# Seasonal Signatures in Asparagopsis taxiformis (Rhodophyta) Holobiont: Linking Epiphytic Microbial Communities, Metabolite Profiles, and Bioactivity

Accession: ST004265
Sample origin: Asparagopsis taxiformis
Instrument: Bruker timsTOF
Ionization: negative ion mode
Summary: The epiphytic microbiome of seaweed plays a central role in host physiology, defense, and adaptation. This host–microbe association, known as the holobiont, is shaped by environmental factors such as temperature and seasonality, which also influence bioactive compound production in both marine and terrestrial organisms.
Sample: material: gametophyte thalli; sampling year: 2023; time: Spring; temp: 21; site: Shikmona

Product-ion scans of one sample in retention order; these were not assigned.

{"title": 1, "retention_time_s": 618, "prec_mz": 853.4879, "masses": [126.904,809.523,851.490], "heights": [1.00,0.30,0.30]}

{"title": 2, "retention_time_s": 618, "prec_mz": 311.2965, "masses": [232.928,311.293], "heights": [0.37,1.00]}

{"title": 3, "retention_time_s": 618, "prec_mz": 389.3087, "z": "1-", "masses": [329.291,330.290,389.309], "heights": [0.35,0.21,1.00]}

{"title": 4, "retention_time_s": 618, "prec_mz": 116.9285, "masses": [100.926,116.929], "heights": [0.28,1.00]}

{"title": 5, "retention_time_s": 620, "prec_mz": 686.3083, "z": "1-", "masses": [312.293,313.292,641.528,641.571,642.577], "heights": [0.26,0.17,0.14,1.00,0.29]}

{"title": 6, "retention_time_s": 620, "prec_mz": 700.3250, "masses": [126.906,284.994,312.291,313.289,313.299,416.253,436.256,456.269,476.279,496.273,516.287,517.292,540.277,641.572,642.575,643.576], "heights": [0.05,0.04,0.48,0.03,0.05,0.03,0.04,0.04,0.07,0.05,0.07,0.04,0.03,1.00,0.26,0.03]}

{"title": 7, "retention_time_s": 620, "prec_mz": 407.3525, "masses": [152.969,389.255,407.354], "heights": [0.22,0.46,1.00]}

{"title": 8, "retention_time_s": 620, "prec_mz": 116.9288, "masses": [100.926,116.928], "heights": [0.28,1.00]}

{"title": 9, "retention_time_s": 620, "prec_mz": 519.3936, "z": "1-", "masses": [221.086,457.354,459.329,460.330,473.385,474.387,475.387], "heights": [0.04,0.05,0.10,0.05,1.00,0.44,0.06]}

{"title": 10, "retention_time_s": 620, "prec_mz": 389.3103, "masses": [329.287,347.302,389.306], "heights": [1.00,0.58,0.85]}

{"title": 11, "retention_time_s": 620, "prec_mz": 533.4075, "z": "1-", "masses": [126.904,387.268,458.355,473.386,474.389,475.387], "heights": [0.03,0.02,0.02,1.00,0.35,0.05]}

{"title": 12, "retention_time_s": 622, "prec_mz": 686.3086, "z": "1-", "masses": [312.291,641.574,642.553,642.573], "heights": [0.37,1.00,0.15,0.22]}
